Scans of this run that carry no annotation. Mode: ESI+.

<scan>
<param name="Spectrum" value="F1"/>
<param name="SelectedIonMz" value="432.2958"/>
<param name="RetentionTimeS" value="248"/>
<mz>136.0621 432.3003 137.0444 415.2654 98.9752 79.0526 93.0702 193.0406 137.0706 413.2533 376.6622 225.9510 337.2012 310.2332</mz>
<ab>100 82 63 13 13 12 12 11 10 10 10 9 9 8</ab>
</scan>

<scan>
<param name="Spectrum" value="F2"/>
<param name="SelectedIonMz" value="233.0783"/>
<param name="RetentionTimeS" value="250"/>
<mz>233.0793 84.9591 174.1262 197.0173 172.9824 227.0113 105.0710 121.0678 129.0570 135.9941 162.9881 223.1288 122.9669 199.1312</mz>
<ab>100 15 7 7 7 6 6 5 5 4 4 4 4 4</ab>
</scan>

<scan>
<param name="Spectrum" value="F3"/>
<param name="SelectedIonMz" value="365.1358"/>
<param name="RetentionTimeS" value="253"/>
<mz>365.1377 135.0195 145.0644 153.0274 81.0707 325.1720 178.1301 295.0937 171.0428 243.0808 125.0175 152.0670 77.0033 194.0229</mz>
<ab>100 20 7 7 7 6 5 5 5 5 5 4 4 4</ab>
</scan>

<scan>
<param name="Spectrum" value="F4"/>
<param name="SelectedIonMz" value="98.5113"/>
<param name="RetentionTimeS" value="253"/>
<mz>96.0095 87.0043 88.0042 79.0180 90.9474</mz>
<ab>100 50 29 25 25</ab>
</scan>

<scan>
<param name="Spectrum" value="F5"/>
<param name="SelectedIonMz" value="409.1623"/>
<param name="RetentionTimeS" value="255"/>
<mz>409.1629 175.1101 385.1751 172.0620 340.1758 130.0651 129.0683 209.2050 218.0933 140.0217 211.0665 233.1995 293.1130 407.2429</mz>
<ab>100 9 9 9 8 8 8 8 8 7 7 7 7 7</ab>
</scan>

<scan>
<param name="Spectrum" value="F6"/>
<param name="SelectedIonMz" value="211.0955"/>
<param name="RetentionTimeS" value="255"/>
<mz>149.0601 105.0333 103.0207 189.0462 175.0337 179.0963 186.9387 98.0580 128.9868 165.0129 178.0960 151.0692 178.1185 182.1183</mz>
<ab>100 45 8 7 7 7 7 7 6 6 6 6 6 6</ab>
</scan>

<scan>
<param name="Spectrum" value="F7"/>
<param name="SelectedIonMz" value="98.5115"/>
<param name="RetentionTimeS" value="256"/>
<mz>97.0096 87.0024 96.0113 77.9971 80.0796</mz>
<ab>100 94 67 57 31</ab>
</scan>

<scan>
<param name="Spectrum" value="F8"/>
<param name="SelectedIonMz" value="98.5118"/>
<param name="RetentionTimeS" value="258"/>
<mz>87.0036 96.0099 85.0230</mz>
<ab>100 21 16</ab>
</scan>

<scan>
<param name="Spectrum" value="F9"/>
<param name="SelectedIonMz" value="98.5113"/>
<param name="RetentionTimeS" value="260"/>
<mz>96.0082 87.0030 82.0625</mz>
<ab>100 77 14</ab>
</scan>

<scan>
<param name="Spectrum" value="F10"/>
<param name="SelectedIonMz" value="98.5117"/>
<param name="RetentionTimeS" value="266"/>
<mz>87.0040 96.0086 97.0069</mz>
<ab>100 60 28</ab>
</scan>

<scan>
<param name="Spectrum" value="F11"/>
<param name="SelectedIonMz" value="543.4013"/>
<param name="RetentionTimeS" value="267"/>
<mz>298.2742 543.4058 453.3701 337.1069 507.5009 498.4924 299.2754 227.1393 181.1713 442.4930 209.1282 246.1328 364.2843 200.1282</mz>
<ab>100 67 58 42 41 33 20 18 17 16 14 13 13 13</ab>
</scan>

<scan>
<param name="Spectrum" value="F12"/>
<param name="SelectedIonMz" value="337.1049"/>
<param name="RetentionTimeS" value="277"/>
<mz>337.1053 335.2201 277.2104 245.0808 147.1123 99.0799 176.0741 328.7147 143.1001 277.9830 216.0351 296.2366 177.0714 185.9684</mz>
<ab>100 27 1 1 1 1 1 1 1 1 1 1 1 1</ab>
</scan>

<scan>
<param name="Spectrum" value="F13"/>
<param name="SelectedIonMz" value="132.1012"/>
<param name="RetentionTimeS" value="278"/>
<mz>86.0952 87.1006 113.9639 132.0990 88.0025 104.0566 115.9639 79.0521 90.9458 90.9024 92.9026</mz>
<ab>100 16 14 14 10 9 8 7 5 5 4</ab>
</scan>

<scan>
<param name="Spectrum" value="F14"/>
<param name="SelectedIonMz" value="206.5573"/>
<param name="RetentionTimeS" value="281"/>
<mz>105.0328 179.0015 197.0092 160.9899 77.0367 204.0533 180.0123 106.0346 195.0499 105.0688 161.9905 163.1120 185.0487 162.9933</mz>
<ab>100 23 20 14 14 8 7 6 5 5 5 5 5 4</ab>
</scan>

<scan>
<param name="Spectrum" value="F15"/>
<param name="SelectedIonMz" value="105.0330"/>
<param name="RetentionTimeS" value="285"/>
<mz>105.0331 77.0378 95.0487 78.0415 81.0299</mz>
<ab>100 32 13 2 1</ab>
</scan>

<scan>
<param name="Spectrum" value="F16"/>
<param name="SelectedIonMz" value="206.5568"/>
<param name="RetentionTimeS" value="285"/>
<mz>105.0333 197.0132 160.9890 179.0011 204.0557 77.0396 106.0391 95.0498 96.0516 188.1378 198.0179 119.0491 147.9843 151.9821</mz>
<ab>100 26 15 14 11 8 6 5 4 3 3 3 3 3</ab>
</scan>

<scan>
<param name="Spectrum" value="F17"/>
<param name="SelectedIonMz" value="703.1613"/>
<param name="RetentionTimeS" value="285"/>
<mz>407.0571 149.0589 409.0545 160.9906 197.0122 179.0007 389.0466 408.0611 215.0224 267.0553 285.0644 249.0429 410.0598 371.0818</mz>
<ab>100 30 29 27 22 22 21 16 15 13 8 8 5 5</ab>
</scan>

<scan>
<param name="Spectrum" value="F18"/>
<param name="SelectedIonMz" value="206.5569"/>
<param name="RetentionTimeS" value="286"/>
<mz>105.0326 179.0050 197.0130 160.9887 198.0171 77.0371 132.9686 199.1147 86.9521 194.9807 195.1171 98.0569 161.9981 125.9973</mz>
<ab>100 14 12 11 9 5 4 4 3 3 3 3 3 2</ab>
</scan>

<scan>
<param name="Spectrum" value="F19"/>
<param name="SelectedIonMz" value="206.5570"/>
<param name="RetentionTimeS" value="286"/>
<mz>105.0333 179.0020 106.0353 195.0488 197.0138 160.9877 77.0375 118.9967 165.9946 133.1027 162.0022 154.9939 104.0283 149.0739</mz>
<ab>100 12 8 7 7 4 3 3 3 3 2 2 2 2</ab>
</scan>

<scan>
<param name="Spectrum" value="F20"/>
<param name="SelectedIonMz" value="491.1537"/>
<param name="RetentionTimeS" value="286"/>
<mz>334.0964 105.0326 149.0593 335.1016 215.0207 197.0123 179.0010 160.9922 267.0528 85.0264 336.1029 333.0186 150.0630 214.1211</mz>
<ab>100 21 19 14 8 8 7 4 4 3 3 2 2 2</ab>
</scan>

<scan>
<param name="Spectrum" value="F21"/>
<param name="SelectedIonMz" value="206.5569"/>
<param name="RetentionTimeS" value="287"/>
<mz>105.0341 179.0017 77.0379 197.0154 106.0353 160.9891 176.9992 182.9656 116.9975 84.9582 95.0854 82.0665 159.0278 85.0301</mz>
<ab>100 21 13 10 9 7 6 5 5 5 5 5 5 4</ab>
</scan>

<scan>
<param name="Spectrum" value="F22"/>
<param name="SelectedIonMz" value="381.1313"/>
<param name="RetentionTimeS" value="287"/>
<mz>381.1328 359.1375 365.3189 379.2739 345.2587 221.0366 189.1113 83.0865 133.0818 147.1152 127.0550 95.0823 129.0691 161.1020</mz>
<ab>100 8 8 8 7 6 6 6 6 6 5 5 5 5</ab>
</scan>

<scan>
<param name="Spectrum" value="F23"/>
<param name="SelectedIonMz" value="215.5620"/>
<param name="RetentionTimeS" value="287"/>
<mz>105.0326 197.0088 178.9990 160.9913 77.0393 147.9784 173.1536 212.1435 161.9930 193.1021 81.0704 133.1019 168.0471 171.0772</mz>
<ab>100 74 56 55 41 25 21 19 16 15 14 14 13 13</ab>
</scan>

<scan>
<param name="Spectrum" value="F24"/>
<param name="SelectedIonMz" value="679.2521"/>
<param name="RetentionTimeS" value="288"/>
<mz>365.1362 337.1037 366.1400 619.2183 338.1115 105.0343 620.2346 469.0513 285.0232 177.1233 345.0626 482.2507 323.1848 375.0461</mz>
<ab>100 47 23 18 12 5 4 4 3 3 3 3 3 3</ab>
</scan>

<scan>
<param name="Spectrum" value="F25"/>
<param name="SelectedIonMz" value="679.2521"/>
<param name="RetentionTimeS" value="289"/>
<mz>365.1372 337.1047 366.1376 338.1084 619.2167 179.0006 197.0116 149.0598 343.1731 105.0337 365.0699 340.1137 106.0342 337.0616</mz>
<ab>100 75 27 17 14 13 8 7 6 5 5 5 5 5</ab>
</scan>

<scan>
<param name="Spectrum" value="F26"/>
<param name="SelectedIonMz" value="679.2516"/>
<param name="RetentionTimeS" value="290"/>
<mz>365.1358 337.1039 366.1372 338.1115 365.0899 149.0556 160.9890 635.1920 371.0782 305.0838 387.1759 463.2491 205.1127 619.2480</mz>
<ab>100 43 10 8 4 4 4 3 3 3 3 3 3 3</ab>
</scan>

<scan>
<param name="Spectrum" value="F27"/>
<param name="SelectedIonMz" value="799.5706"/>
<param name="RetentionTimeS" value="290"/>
<mz>355.2610 356.2648 727.5316 185.1325 373.2725 171.1153 764.5657 199.1456 245.1547 337.2545 747.5532 159.1154 397.2102 161.1294</mz>
<ab>100 48 33 17 15 15 13 13 11 10 10 10 10 9</ab>
</scan>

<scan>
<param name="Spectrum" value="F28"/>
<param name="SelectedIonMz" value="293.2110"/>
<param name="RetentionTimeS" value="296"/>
<mz>151.1116 293.2135 223.1338 275.2008 121.0649 187.1144 95.0500 99.0778 224.1395 107.0819 277.2218 264.1579 248.2012 177.1262</mz>
<ab>100 79 20 18 17 13 12 12 12 11 9 9 8 8</ab>
</scan>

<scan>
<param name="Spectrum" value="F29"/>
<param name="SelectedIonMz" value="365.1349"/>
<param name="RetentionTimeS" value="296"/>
<mz>365.1367 215.0233 184.0715 285.0637 294.2119 282.1471 332.6641 210.0829 208.1671 97.0824 100.0820 186.9988 145.0671 109.0093</mz>
<ab>100 12 8 8 8 8 7 6 6 6 6 6 6 5</ab>
</scan>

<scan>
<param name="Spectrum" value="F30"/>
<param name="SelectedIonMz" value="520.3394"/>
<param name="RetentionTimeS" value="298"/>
<mz>184.0733 520.3431 104.1080 124.9992 502.3340 86.0949 239.1241 149.0548 262.9965 179.0038 185.0781 355.1291 517.3273 490.0009</mz>
<ab>100 61 50 31 18 15 9 6 6 6 6 6 5 5</ab>
</scan>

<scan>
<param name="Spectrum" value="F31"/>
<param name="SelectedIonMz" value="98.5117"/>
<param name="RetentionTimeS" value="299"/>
<mz>98.5093 87.0053 89.5069 96.0115 88.0031 87.5249 89.3716</mz>
<ab>100 99 63 45 36 25 25</ab>
</scan>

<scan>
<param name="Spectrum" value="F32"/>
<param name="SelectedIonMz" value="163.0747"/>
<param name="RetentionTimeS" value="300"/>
<mz>163.0715 105.0330 119.0473 123.0433 128.9749 159.0073</mz>
<ab>100 83 31 8 6 4</ab>
</scan>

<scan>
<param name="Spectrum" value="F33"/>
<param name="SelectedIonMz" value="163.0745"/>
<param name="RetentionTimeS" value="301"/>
<mz>163.0734 105.0341 119.0503 106.0349 118.0875 83.0563 116.9725</mz>
<ab>100 85 34 22 16 11 8</ab>
</scan>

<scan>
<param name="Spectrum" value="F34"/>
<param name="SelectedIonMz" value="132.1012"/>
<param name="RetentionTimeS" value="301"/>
<mz>86.0950 132.1018 98.0057 90.0518</mz>
<ab>100 36 13 11</ab>
</scan>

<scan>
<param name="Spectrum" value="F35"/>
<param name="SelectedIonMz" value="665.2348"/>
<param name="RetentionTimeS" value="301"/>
<mz>351.1220 337.1041 352.1328 338.1076 310.2068 130.9789 582.3384 131.0801 107.0837 167.1067 283.1919 663.3771 216.9146 207.0399</mz>
<ab>100 69 22 9 6 6 6 5 5 5 5 5 5 5</ab>
</scan>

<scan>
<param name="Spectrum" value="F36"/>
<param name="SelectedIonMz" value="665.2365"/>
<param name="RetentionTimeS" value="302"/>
<mz>351.1206 337.1048 352.1241 338.1056 133.0821 124.0836 663.3324 353.1231 648.3701 144.0778 239.1457 489.0275 491.3134 325.1492</mz>
<ab>100 85 24 18 9 6 6 5 5 5 4 4 4 4</ab>
</scan>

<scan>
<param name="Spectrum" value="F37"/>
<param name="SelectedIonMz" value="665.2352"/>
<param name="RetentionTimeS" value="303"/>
<mz>351.1193 337.1036 352.1223 338.1105 89.0581 80.0552 81.0692 437.2165 289.2603 353.1166 140.0708 506.6893 339.2949 383.3244</mz>
<ab>100 66 17 9 6 4 4 3 3 3 3 3 3 3</ab>
</scan>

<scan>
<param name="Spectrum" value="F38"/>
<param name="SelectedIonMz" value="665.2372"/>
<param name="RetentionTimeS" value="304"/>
<mz>351.1207 337.1027 352.1253 89.0585 338.1082 133.0839 121.1001 147.0793 87.0451 124.0873 165.0850 284.1393 155.0951 345.9215</mz>
<ab>100 68 27 17 13 10 5 5 5 5 5 5 4 4</ab>
</scan>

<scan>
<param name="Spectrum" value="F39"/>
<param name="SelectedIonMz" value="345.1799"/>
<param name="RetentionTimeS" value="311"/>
<mz>163.0745 345.1758 105.0328 343.2282 77.0051 106.0322 109.1023 134.0488 95.0872 164.0826 184.8883 235.0449 211.1727 222.9773</mz>
<ab>100 82 71 68 19 18 15 12 11 11 10 9 9 9</ab>
</scan>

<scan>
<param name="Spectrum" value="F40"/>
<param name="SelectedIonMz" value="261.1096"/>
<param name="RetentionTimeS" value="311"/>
<mz>261.1119 166.9894 247.0896 232.8428 115.0751 201.0093 230.1128 215.0271 132.9637 105.0313</mz>
<ab>100 16 12 11 11 10 8 8 6 4</ab>
</scan>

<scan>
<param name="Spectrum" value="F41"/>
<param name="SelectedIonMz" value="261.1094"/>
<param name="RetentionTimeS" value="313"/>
<mz>261.1107 160.9939 237.0107 232.1588 155.0859 179.8882 205.0491 181.0381 117.9554 167.1057 109.0958</mz>
<ab>100 18 15 13 12 11 11 10 10 9 4</ab>
</scan>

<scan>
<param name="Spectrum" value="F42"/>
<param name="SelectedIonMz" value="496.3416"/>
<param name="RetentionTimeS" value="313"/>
<mz>184.0738 496.3445 104.1079 124.9996 86.0970 478.3268 166.0618 105.1114 353.2017 335.1647 423.1560 261.1864 488.7926 494.3311</mz>
<ab>100 99 79 35 19 18 10 10 7 7 6 5 5 5</ab>
</scan>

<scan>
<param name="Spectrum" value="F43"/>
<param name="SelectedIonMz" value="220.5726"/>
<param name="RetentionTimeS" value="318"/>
<mz>105.0331 215.0224 77.0377 197.0090 81.0330 117.0000 205.0977 106.0394 216.0323 120.0866 136.9874 181.0187 90.9444 160.9672</mz>
<ab>100 65 34 25 17 11 11 10 10 9 8 8 8 8</ab>
</scan>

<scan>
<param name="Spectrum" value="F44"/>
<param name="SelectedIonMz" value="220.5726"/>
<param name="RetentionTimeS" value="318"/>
<mz>105.0325 197.0112 117.0001 215.0244 178.9978 209.0561 160.9966 81.0704 177.0478 91.0546 168.9897 165.0517 119.0439 147.9836</mz>
<ab>100 23 22 21 17 14 13 12 10 10 10 9 9 9</ab>
</scan>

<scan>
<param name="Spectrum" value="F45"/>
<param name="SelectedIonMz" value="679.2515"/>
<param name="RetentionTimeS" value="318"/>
<mz>337.1046 365.1367 338.1060 366.1348 339.1072 608.4705 336.1932 367.1417 317.1796 212.1260 365.2693</mz>
<ab>100 61 20 12 4 1 1 1 1 1 1</ab>
</scan>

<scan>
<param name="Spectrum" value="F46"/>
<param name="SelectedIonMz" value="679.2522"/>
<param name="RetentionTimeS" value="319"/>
<mz>337.1047 365.1367 338.1067 366.1386 339.1162 335.1917 166.0937 367.1430 131.0841 163.0788 93.0695</mz>
<ab>100 59 20 13 2 2 2 1 1 1 1</ab>
</scan>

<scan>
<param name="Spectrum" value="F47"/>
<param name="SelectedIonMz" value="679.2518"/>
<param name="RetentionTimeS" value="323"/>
<mz>365.1357 337.1049 366.1395 338.1109 337.2060 367.1414 676.3929 89.0582 676.9049 677.3977 133.0852 677.4343 339.1197 151.0049</mz>
<ab>100 61 19 12 5 5 4 2 2 2 1 1 1 1</ab>
</scan>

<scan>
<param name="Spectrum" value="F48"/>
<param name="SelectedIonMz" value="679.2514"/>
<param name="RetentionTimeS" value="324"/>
<mz>365.1358 337.1057 366.1383 337.2071 338.1107 676.3236 319.1962 338.2066 676.4055 367.1533 339.1127 351.1775 355.2141 362.1203</mz>
<ab>100 57 18 7 7 6 5 5 4 4 4 3 3 3</ab>
</scan>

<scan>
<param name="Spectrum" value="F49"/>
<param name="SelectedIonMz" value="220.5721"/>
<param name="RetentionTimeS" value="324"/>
<mz>105.0321 160.9899 197.0116 215.0252 77.0374 81.0321 106.0315 153.9426 168.9812 182.9728 219.0174 95.0446 155.9843 164.9983</mz>
<ab>100 36 36 21 17 12 11 10 8 8 7 7 7 6</ab>
</scan>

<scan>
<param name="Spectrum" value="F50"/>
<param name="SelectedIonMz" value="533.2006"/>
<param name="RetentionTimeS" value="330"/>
<mz>362.1276 105.0327 163.0755 301.1089 503.1401 363.1301 179.0013 160.9895 215.0224 197.0105 399.1103 504.1396 521.1478 164.0790</mz>
<ab>100 36 27 25 13 11 10 9 8 7 5 4 4 4</ab>
</scan>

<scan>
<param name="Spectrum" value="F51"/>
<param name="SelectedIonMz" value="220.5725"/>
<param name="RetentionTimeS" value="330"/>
<mz>105.0341 215.0220 160.9923 163.0753 179.0002 218.0688 77.0396 209.0638 150.9869 131.0011 162.0049 197.0161 200.0583 132.9718</mz>
<ab>100 22 16 13 12 10 8 8 7 6 6 6 4 4</ab>
</scan>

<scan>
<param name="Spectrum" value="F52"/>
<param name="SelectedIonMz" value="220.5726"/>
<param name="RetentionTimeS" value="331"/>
<mz>105.0330 215.0246 163.0741 209.0641 160.9905 179.0010 197.0096 218.0706 77.0388 106.0354 164.0806 116.9984 198.0171 180.0019</mz>
<ab>100 16 11 9 8 7 7 6 5 4 4 3 2 2</ab>
</scan>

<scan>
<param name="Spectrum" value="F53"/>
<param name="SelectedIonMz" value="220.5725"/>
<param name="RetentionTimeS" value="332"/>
<mz>105.0330 215.0222 197.0139 163.0753 106.0353 178.9998 160.9880 165.9945 197.0734 77.0377 198.0001 164.0802 93.0194 81.0333</mz>
<ab>100 63 29 21 18 13 12 10 6 6 6 5 5 5</ab>
</scan>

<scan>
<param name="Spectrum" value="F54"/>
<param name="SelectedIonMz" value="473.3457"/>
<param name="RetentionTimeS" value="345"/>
<mz>473.3470 89.0587 87.0422 166.0862 147.0799 133.0872 124.0806 165.0881 121.0631 177.1130 239.1496 147.0394 91.0541 387.1745</mz>
<ab>100 11 4 4 4 3 3 3 3 3 2 2 2 2</ab>
</scan>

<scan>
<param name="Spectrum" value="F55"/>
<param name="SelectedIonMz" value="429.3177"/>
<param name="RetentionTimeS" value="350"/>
<mz>429.3192 133.0834 85.1000 102.0682 89.0599 146.0930 177.1120 87.0468 90.0629 427.7686 385.1733 423.2543 376.2472 183.0876</mz>
<ab>100 10 7 6 6 5 5 3 3 3 3 3 3 3</ab>
</scan>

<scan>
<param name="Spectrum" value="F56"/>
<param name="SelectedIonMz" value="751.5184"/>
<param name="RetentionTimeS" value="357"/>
<mz>751.5189 748.5735 747.5677 177.1133 89.0575</mz>
<ab>100 2 1 1 1</ab>
</scan>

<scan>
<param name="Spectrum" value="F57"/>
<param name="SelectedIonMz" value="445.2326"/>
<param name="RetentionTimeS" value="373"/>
<mz>443.3353 445.2334 389.1707 179.0662 315.0957 371.1563 259.0335 333.1064 390.1745 231.0390</mz>
<ab>100 97 15 6 6 3 2 2 2 1</ab>
</scan>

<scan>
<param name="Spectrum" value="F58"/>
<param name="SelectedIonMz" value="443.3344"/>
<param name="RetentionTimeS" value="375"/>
<mz>443.3351 389.1722 315.0969 179.0667 371.1640 390.1732</mz>
<ab>100 3 1 1 1 1</ab>
</scan>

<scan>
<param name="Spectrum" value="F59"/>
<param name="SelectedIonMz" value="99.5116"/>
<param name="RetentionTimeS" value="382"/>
<mz>97.0096 90.0176 96.0075 87.0064 94.0264 86.9739 78.9980 92.9994 89.0064 88.0045 98.0061</mz>
<ab>100 18 14 13 12 12 11 11 7 6 5</ab>
</scan>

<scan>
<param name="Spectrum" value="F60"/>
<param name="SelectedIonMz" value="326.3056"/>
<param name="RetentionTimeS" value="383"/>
<mz>326.3066 265.2540 77.0057 81.0686 309.2753 95.0843 308.2870 308.3089 135.1203 247.2449 99.0833 185.1028 185.1868 199.0591</mz>
<ab>100 15 14 12 12 11 10 8 8 8 7 7 6 6</ab>
</scan>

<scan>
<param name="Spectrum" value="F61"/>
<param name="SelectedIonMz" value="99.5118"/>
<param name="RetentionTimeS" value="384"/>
<mz>97.0094 96.0304 87.0030 88.0053 85.0220 98.0078 84.9949 90.9467</mz>
<ab>100 33 30 28 26 21 19 8</ab>
</scan>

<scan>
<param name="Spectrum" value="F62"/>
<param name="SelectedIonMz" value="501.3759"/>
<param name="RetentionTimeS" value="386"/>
<mz>501.3779 498.2715 499.2785 499.3738 317.1875 105.0669 306.2089 277.0055 311.1398 209.1528 153.0914 401.3168 474.9784 89.0588</mz>
<ab>100 33 21 14 6 5 4 4 3 3 3 3 3 3</ab>
</scan>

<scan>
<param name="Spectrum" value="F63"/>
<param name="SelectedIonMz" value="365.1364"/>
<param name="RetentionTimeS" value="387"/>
<mz>365.1370 339.1713 174.9903 189.0032 173.0120 116.9703 335.1872 303.1507 116.9825 285.1420 185.0085 176.9983 321.1530 340.1708</mz>
<ab>100 13 12 11 10 7 7 6 6 6 6 5 5 4</ab>
</scan>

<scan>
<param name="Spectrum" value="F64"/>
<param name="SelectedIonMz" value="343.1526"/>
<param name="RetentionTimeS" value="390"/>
<mz>105.0318 163.0756 303.1805 86.0973 162.8792 165.0785 173.9573 207.2122 135.9279 77.0059 95.0856 179.1736 83.0848 111.1183</mz>
<ab>100 94 14 10 10 10 9 9 8 8 8 8 7 7</ab>
</scan>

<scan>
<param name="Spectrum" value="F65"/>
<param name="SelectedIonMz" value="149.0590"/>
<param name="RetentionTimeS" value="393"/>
<mz>149.0598 105.0335 77.0371 126.0463 137.9687 114.9783 116.9697 106.0357 132.0024 131.9729 132.9776 76.0582 118.9676</mz>
<ab>100 32 10 8 8 6 6 4 4 4 4 3 3</ab>
</scan>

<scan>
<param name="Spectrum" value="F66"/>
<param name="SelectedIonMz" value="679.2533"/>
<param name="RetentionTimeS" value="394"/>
<mz>677.4780 365.1369 366.1431 337.0988 338.1047 339.1058 637.1260 285.1728 150.0879 347.2670 198.9969 565.7306 664.6668 337.1667</mz>
<ab>100 89 47 24 11 9 8 7 7 7 7 6 6 6</ab>
</scan>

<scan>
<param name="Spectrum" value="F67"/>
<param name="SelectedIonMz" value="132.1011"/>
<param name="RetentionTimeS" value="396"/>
<mz>86.0955 132.1030 86.0288 110.0143 87.0983 90.0580 111.0203 96.0829 128.9640 115.9632 89.0032</mz>
<ab>100 23 13 12 11 9 9 8 8 5 4</ab>
</scan>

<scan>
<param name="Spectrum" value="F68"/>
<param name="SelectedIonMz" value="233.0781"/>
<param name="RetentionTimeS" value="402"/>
<mz>233.0793 195.0009 164.9780 181.0807 202.9637 197.1116 215.0212 116.9724 203.0141 77.0396 134.9694 166.9890 117.9613 123.1135</mz>
<ab>100 21 20 19 18 18 18 16 16 15 15 14 14 14</ab>
</scan>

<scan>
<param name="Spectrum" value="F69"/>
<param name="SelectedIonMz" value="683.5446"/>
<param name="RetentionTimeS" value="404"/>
<mz>353.2662 366.1452 365.1322 681.4551 354.2740 680.4407 259.1718 367.1460 423.3448 163.0723 251.1627 242.1586 367.1945 337.1158</mz>
<ab>100 47 29 18 15 13 12 12 11 10 10 9 9 9</ab>
</scan>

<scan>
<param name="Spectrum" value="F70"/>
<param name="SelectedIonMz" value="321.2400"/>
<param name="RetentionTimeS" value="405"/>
<mz>321.2425 288.2027 319.2248 202.8781 282.2870 171.0312 79.0512 299.1894 95.0164 221.0471 185.0090 208.8894 126.1360 172.9889</mz>
<ab>100 13 12 11 10 10 9 9 8 7 7 7 7 7</ab>
</scan>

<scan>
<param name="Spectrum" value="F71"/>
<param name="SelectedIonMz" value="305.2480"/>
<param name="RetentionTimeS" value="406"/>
<mz>305.2499 91.0526 133.1012 95.0841 221.1491 235.1691 121.1019 79.0544 83.0855 93.0676 81.0686 167.1063 149.1336 147.1201</mz>
<ab>100 31 29 28 28 26 25 25 24 24 22 22 22 17</ab>
</scan>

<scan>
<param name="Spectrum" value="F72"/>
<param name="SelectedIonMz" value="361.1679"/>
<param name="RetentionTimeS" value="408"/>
<mz>163.0747 105.0356 203.0107 361.1681 291.0968 140.9855 267.0666 167.0004 215.0331 164.9977 194.9976 219.0153 249.0733 171.0017</mz>
<ab>100 85 80 59 56 49 49 47 47 44 44 42 41 39</ab>
</scan>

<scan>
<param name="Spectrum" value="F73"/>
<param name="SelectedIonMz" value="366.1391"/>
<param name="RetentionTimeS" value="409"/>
<mz>366.1427 337.2149 251.0892 192.0017 243.0961 306.2446 331.3067 107.0694 289.2556 245.1141 143.9875 174.9962 223.0778 149.0051</mz>
<ab>100 18 15 14 13 12 12 11 10 9 9 9 9 9</ab>
</scan>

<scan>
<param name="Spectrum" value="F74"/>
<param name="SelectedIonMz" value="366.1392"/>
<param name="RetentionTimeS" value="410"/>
<mz>366.1409 337.2020 243.1078 277.2095 151.0904 137.0729 229.1156 293.0992 175.0076 278.2088 308.2886 264.1402 81.0694 101.0209</mz>
<ab>100 18 16 11 10 9 9 8 8 8 8 8 7 7</ab>
</scan>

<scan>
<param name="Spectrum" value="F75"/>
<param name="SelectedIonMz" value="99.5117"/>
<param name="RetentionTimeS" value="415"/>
<mz>97.0090 88.0026 97.0261 87.0053 89.0032 76.9339 97.9536 93.9986</mz>
<ab>100 38 15 11 11 10 10 9</ab>
</scan>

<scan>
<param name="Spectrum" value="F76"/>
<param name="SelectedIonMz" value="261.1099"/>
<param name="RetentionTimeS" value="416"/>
<mz>261.1116 225.1509 133.1092 204.9756 210.0577 179.0070 236.9251 245.2323 97.0638 175.0042 135.1130 224.8912 236.9007 98.8518</mz>
<ab>100 17 16 15 15 13 13 13 12 11 10 10 10 9</ab>
</scan>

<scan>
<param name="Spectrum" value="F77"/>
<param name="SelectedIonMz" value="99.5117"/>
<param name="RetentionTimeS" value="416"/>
<mz>97.0084 88.0034 89.0029 78.9975 89.9978 84.9434</mz>
<ab>100 50 11 7 5 4</ab>
</scan>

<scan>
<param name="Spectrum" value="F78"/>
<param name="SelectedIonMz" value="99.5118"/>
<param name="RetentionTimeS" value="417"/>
<mz>97.0087 88.0053 98.0087 78.9987 89.0018 83.9953 87.0035</mz>
<ab>100 68 29 26 20 12 9</ab>
</scan>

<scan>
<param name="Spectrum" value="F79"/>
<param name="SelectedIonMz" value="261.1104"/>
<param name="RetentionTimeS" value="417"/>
<mz>261.1113 135.1174 195.0156 77.0381 156.1005 203.1007 184.9799 94.0739 109.1008 123.1174 165.1648 174.8997 185.0300 115.9630</mz>
<ab>100 11 11 10 10 10 10 9 9 9 9 8 7 7</ab>
</scan>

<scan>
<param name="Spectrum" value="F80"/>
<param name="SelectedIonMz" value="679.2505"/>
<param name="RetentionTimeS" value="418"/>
<mz>365.1354 337.1039 366.1442 338.1069 245.1656 364.1839 138.8995 184.9879 663.4475 460.0426 542.2440 133.0834 195.1014 228.8690</mz>
<ab>100 63 39 19 11 9 8 8 8 7 7 7 7 7</ab>
</scan>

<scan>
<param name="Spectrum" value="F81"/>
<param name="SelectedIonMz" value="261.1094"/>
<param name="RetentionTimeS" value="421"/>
<mz>261.1105 91.0542 109.0971 233.8869 218.9795 104.0468 238.9808 243.9081 85.0997 244.8478 125.9949 246.9046 210.8820 242.1644</mz>
<ab>100 19 15 15 13 13 13 13 12 11 10 10 9 7</ab>
</scan>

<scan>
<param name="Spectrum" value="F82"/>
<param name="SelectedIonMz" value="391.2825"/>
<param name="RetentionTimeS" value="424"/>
<mz>391.2852 174.9890 197.0178 250.0276 195.1172 215.0413 303.2047 285.0616 163.9763 171.0239 139.0958 113.0565 148.1210 154.9933</mz>
<ab>100 8 7 7 7 7 5 5 5 5 5 5 5 5</ab>
</scan>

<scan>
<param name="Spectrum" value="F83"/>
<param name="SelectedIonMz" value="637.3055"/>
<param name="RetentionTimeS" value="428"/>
<mz>637.3088 581.2478 337.0231 582.2481 147.1185 393.0800 583.2582 83.0482 525.2039 337.1042 91.0541 525.1732 239.0468 163.0183</mz>
<ab>100 91 28 27 20 13 11 10 9 8 8 7 6 5</ab>
</scan>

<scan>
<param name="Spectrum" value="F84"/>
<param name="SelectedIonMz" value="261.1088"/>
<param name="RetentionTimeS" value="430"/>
<mz>261.1107 116.9737 120.9657 143.9766 114.9548 155.0014 235.9067 243.0616 245.0666 245.2129 145.0226</mz>
<ab>100 15 13 10 9 8 8 8 8 8 5</ab>
</scan>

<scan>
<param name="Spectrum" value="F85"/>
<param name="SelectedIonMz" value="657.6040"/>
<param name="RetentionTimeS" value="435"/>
<mz>311.2946 312.2984 265.2517 247.2421 135.1152 83.0847 121.1009 266.2566 163.1487 97.1016 81.0686 149.1318 123.1160 97.0645</mz>
<ab>100 22 17 11 7 5 4 4 3 3 3 3 3 3</ab>
</scan>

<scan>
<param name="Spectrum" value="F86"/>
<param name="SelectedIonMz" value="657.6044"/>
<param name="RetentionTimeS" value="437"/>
<mz>311.2957 312.2984 247.2437 265.2521 95.0863 149.1347 163.1461 121.1012 83.0843 153.1292 97.0649 266.2509 177.1597 97.0993</mz>
<ab>100 17 12 11 8 8 7 6 5 5 5 4 4 4</ab>
</scan>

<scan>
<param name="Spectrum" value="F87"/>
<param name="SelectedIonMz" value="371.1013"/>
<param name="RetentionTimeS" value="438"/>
<mz>355.0698 285.0111 286.0131 91.0564 356.0732 313.2938 151.0294 287.0101 331.3043 331.2678 149.0474 303.0191 155.0970 248.9996</mz>
<ab>100 64 44 43 36 26 24 24 22 21 20 20 20 20</ab>
</scan>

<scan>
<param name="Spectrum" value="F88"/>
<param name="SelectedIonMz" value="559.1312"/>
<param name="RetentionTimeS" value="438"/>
<mz>559.1358 225.0516 285.0122 233.0771 374.1034 421.3404 301.0684 227.0232 417.0253 340.2623 373.1000 228.1252 234.8262 299.0667</mz>
<ab>100 19 12 12 12 12 11 9 9 8 8 8 8 8</ab>
</scan>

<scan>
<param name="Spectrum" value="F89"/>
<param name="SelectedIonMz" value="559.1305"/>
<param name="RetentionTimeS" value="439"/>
<mz>559.1351 301.0512 356.0641 223.1252 224.0732 557.4040 557.2891 159.9591 246.9090 358.1820 93.0688 358.0699 225.0419 512.1002</mz>
<ab>100 9 7 6 6 6 5 5 5 5 4 4 4 4</ab>
</scan>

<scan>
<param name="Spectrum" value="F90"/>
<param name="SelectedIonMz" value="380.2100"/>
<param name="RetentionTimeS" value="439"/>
<mz>357.1924 337.1675 339.1808 199.0242 189.0052 130.9993 203.0222 185.0137 341.1782 140.9871 217.0401 241.0765 174.9872 145.0131</mz>
<ab>100 65 62 55 50 35 34 33 31 23 23 22 21 20</ab>
</scan>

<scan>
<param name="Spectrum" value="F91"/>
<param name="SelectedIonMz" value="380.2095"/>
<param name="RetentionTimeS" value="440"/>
<mz>339.1833 357.1950 189.0066 174.9918 185.0097 337.1673 203.0189 170.9957 140.9870 341.1790 217.0358 130.9973 213.0413 157.0166</mz>
<ab>100 99 71 50 34 33 31 28 28 26 25 25 24 22</ab>
</scan>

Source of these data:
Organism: Homo sapiens
Acquired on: maXis
Preparation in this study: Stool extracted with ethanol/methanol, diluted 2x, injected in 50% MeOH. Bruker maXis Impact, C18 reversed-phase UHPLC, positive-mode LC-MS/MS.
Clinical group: vaginal birth
Extract: 90% EtOH
Treatment: antibiotic use within <1 month
Material: stool
Project: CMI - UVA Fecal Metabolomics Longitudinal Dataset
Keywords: CMI, GNPS, Fecal, Metabolomics
MassIVE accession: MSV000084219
